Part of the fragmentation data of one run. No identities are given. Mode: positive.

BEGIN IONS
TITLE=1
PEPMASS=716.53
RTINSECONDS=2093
264.27 100
184.07 60
575.51 56
698.56 56
716.52 55
713.45 47
714.43 46
578.53 46
577.51 41
699.56 38
252.27 34
265.27 32
575.50 32
577.56 31
536.51 29
537.51 29
272.26 25
186.08 21
282.28 21
157.12 19
713.53 19
575.57 19
264.92 17
190.13 16
283.29 16
311.26 16
306.29 16
697.82 16
END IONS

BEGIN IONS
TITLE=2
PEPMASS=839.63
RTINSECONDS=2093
184.07 100
185.09 47
839.63 45
413.28 40
811.61 37
280.91 30
243.22 29
268.03 28
388.89 26
678.55 26
125.00 25
822.53 25
540.49 24
362.21 23
770.53 23
203.17 22
348.35 22
683.41 22
835.62 22
570.30 22
615.73 21
798.52 21
835.74 20
728.17 19
836.61 19
355.22 19
599.52 18
237.22 18
END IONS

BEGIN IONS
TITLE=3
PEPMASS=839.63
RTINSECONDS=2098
184.07 100
185.08 46
434.19 29
836.61 29
837.57 29
839.63 28
587.19 27
101.70 26
545.33 26
483.25 25
807.97 24
480.32 23
544.35 23
762.61 23
831.90 23
98.47 22
485.29 22
502.29 22
519.32 22
765.42 22
524.29 22
631.55 22
649.50 22
542.48 21
584.29 21
653.54 21
699.91 21
698.51 20
END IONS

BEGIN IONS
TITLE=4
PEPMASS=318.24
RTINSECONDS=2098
318.24 100
301.21 76
197.99 46
235.49 43
261.01 41
201.29 35
135.10 34
162.13 34
286.73 34
302.22 34
316.18 34
109.40 33
143.99 33
229.19 32
305.21 31
92.81 29
144.14 29
275.96 29
316.23 28
234.23 27
240.10 26
284.19 25
317.97 25
290.97 21
318.07 21
150.97 20
301.97 20
227.25 19
END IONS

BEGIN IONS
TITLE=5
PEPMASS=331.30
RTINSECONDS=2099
285.60 100
308.62 92
289.24 85
301.69 78
302.53 77
47.71 74
91.05 66
329.23 65
313.23 63
144.00 62
290.17 60
144.16 58
287.21 58
289.16 58
311.27 58
331.24 52
269.12 49
318.16 49
211.05 46
311.03 46
331.31 42
253.13 37
273.12 37
331.13 26
301.04 22
188.39 9
END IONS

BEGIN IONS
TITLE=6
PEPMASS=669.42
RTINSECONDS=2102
669.42 100
372.70 24
544.34 24
449.29 23
644.33 21
669.56 21
667.27 20
669.47 20
311.26 18
297.93 18
386.18 17
523.48 16
594.71 16
326.53 16
371.15 16
527.35 16
619.85 16
382.92 15
667.42 15
186.09 15
332.96 15
579.14 15
669.16 15
311.29 15
367.20 15
357.19 14
533.47 14
579.21 14
END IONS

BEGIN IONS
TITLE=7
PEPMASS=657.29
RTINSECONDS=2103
299.14 100
371.16 76
372.16 19
657.28 19
300.13 18
271.15 13
481.36 12
657.40 11
238.02 10
194.56 10
244.36 10
136.00 10
371.88 9
222.06 9
239.12 9
133.55 9
255.49 9
585.28 9
193.89 8
517.25 8
180.18 8
270.91 8
369.15 8
630.38 8
299.32 8
373.16 8
296.65 8
243.14 8
END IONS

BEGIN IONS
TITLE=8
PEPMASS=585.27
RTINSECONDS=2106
299.14 100
300.14 83
229.14 49
585.43 48
404.84 45
478.30 45
113.60 44
146.02 44
320.23 42
506.36 42
71.64 41
271.15 41
140.96 39
301.13 39
585.36 39
194.03 38
211.09 38
98.98 37
309.92 36
320.15 36
525.20 36
221.10 35
381.29 35
583.32 35
583.43 35
239.11 34
285.21 34
520.64 34
END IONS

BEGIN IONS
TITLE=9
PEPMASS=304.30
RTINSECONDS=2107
304.30 100
212.23 88
234.37 36
234.18 36
216.11 33
180.95 31
207.09 31
81.64 30
104.11 29
165.16 28
275.17 27
213.24 27
214.25 22
296.11 20
58.04 18
261.87 18
262.32 17
109.29 14
304.69 13
135.05 13
245.89 12
173.75 10
262.18 6
END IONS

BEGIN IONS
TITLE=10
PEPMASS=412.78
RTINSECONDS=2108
321.20 100
412.78 91
357.23 90
322.21 88
371.77 88
380.27 77
357.75 76
230.55 74
337.20 74
140.96 70
339.22 70
361.19 70
393.77 70
109.65 65
157.53 65
380.77 65
322.17 64
371.16 64
391.75 64
409.75 64
146.11 61
313.20 61
363.25 61
313.24 60
319.19 60
163.04 59
227.71 58
271.65 58
END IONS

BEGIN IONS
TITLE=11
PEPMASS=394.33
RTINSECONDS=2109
394.34 100
394.32 83
371.26 45
371.77 44
373.76 44
284.78 41
371.40 40
100.13 37
391.18 37
171.59 36
362.26 36
376.07 36
198.96 36
380.86 35
228.95 34
381.27 34
272.87 33
288.66 33
207.94 33
313.23 33
121.11 32
270.60 32
394.42 31
304.11 30
301.21 30
392.30 29
197.98 28
264.26 28
END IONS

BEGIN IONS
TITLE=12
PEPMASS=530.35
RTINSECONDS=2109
530.36 100
530.44 59
527.67 52
423.26 44
63.68 42
527.33 41
316.93 39
377.77 39
404.85 38
146.98 37
507.81 37
365.31 36
387.30 36
226.96 35
513.76 35
261.14 35
253.20 33
431.65 33
510.23 33
133.08 32
423.46 32
424.27 32
528.26 32
104.11 31
276.14 31
313.27 31
437.83 31
161.63 30
END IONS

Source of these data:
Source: Mus musculus
Instrument: maXis
Study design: Mass spectrometry of mouse samples from a maternal immune stimulation model of autism. Samples cover feces, intestine, cecum, brain and serum, plus plant feed and control runs.
Run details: material: intestine
Project: Autism MIA mouse model 20140808
Accession: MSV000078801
